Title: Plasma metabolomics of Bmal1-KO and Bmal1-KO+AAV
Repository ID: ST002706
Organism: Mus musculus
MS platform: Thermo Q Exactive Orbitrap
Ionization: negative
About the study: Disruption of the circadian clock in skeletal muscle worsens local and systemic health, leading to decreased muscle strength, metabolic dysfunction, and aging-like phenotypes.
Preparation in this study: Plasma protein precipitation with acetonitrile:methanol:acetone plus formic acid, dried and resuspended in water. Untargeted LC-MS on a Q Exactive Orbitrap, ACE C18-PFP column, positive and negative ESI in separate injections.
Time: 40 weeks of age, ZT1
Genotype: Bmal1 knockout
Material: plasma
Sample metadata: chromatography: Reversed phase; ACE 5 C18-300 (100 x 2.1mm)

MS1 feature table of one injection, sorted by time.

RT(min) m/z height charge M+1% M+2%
1.94 288.876 1.1e5 - - -
1.94 227.960 9.8e4 - - -
1.94 290.874 8.8e4 - - -
1.95 386.033 1.0e5 - - -
1.95 130.039 2.1e5 - - -
1.96 296.063 4.2e5 1 12 -
1.96 508.055 1.6e5 1 9 -
1.96 380.016 8.5e4 - - -
1.96 166.794 1.3e5 - - -
1.97 286.969 1.4e5 - - -
1.97 257.016 4.8e5 1 9 -
1.98 166.013 4.1e5 - - -
1.98 124.015 3.8e5 1 5 -
1.98 547.041 3.4e5 1 26 -
1.98 525.058 2.5e5 1 15 -
1.98 278.998 2.2e5 - - -
1.98 425.018 1.3e5 1 10 -
1.98 264.988 3.8e5 - - -
1.98 373.005 2.1e5 1 8 -
1.98 459.111 1.2e5 - - -
1.98 229.021 8.8e4 - - -
1.98 183.015 2.5e5 - - -
1.99 419.001 1.5e5 - - -
1.99 173.081 3.4e5 - - -
1.99 379.012 1.4e5 - - -
1.99 167.246 1.2e5 - - -
1.99 281.001 9.6e4 - - -
1.99 296.978 2.9e5 - - -
1.99 189.003 9.0e4 - - -
2.00 279.034 2.3e5 1 11 -
2.00 312.952 1.2e5 - - -
2.00 302.996 1.5e5 - - -
2.00 256.990 1.4e5 - - -
2.01 224.979 2.9e5 1 6 39
2.01 359.049 1.2e5 - - -
2.01 283.103 9.5e4 - - -
2.01 288.120 9.3e4 - - -
2.01 381.030 4.0e5 1 12 2
2.01 403.010 8.6e4 - - -
2.02 203.997 1.9e5 - - -
2.03 111.009 4.5e5 1 6 2
2.03 173.009 1.4e5 - - -
2.04 213.001 2.6e5 1 8 -
2.04 259.007 2.3e5 1 11 -
2.04 202.027 9.5e4 1 10 38
2.04 405.028 9.2e4 1 14 -
2.05 160.842 5.3e5 1 3 96
2.05 102.956 4.6e5 - - -
2.05 217.029 3.7e5 - - -
2.05 225.061 3.3e5 1 7 -
2.05 313.065 2.6e5 1 10 -
2.05 180.973 2.1e5 - - -
2.05 213.017 2.0e5 - - -
2.05 280.988 1.9e5 1 10 -
2.05 104.954 1.7e5 - - -
2.05 146.983 1.7e5 - - -
2.05 248.978 1.6e5 - - -
2.05 164.836 1.5e5 - - -
2.05 269.087 1.3e5 - - -
2.05 248.960 1.1e5 - - -
2.05 270.960 1.1e5 - - -
2.05 164.927 9.9e4 - - -
2.05 344.999 9.0e4 - - -
2.05 92.928 1.3e5 - - -
2.05 331.070 1.0e5 1 14 -
2.07 178.978 3.2e5 - - -
2.07 145.062 1.8e5 1 7 -
2.07 78.985 3.2e5 - - -
2.07 208.965 1.8e5 1 3 34
2.07 131.054 9.8e4 - - -
2.08 218.994 7.4e5 1 5 4
2.08 325.003 1.5e5 1 9 9
2.08 235.984 1.2e5 - - -
2.08 263.020 2.8e5 1 8 5
2.08 286.982 1.0e5 1 9 -
2.09 198.038 2.0e5 - - -
2.10 137.036 7.2e5 1 7 1
2.10 158.978 2.9e5 - - -
2.10 174.002 1.1e5 - - -
2.10 150.983 1.0e5 - - -
2.11 146.939 2.6e5 - - -
2.11 190.928 2.6e5 - - -
2.11 198.936 1.3e5 1 8 8
2.11 242.943 8.7e4 - - -
2.12 157.012 7.1e5 1 5 -
2.12 201.038 2.5e5 - - -
2.12 207.931 1.0e5 - - -
2.12 224.999 9.5e4 - - -
2.12 154.051 9.0e4 - - -
2.13 229.083 2.2e5 - - -
2.13 169.048 2.0e5 1 7 -
2.14 221.054 2.7e5 1 9 -
2.15 101.024 7.3e5 1 5 -
2.15 125.022 5.8e5 1 4 -
2.15 137.058 1.3e5 1 7 -
2.15 186.992 1.2e5 - - -
2.15 127.040 8.8e4 - - -
2.18 232.046 2.8e5 1 10 -
2.18 136.986 1.3e5 - - -
2.18 214.035 1.7e5 - - -
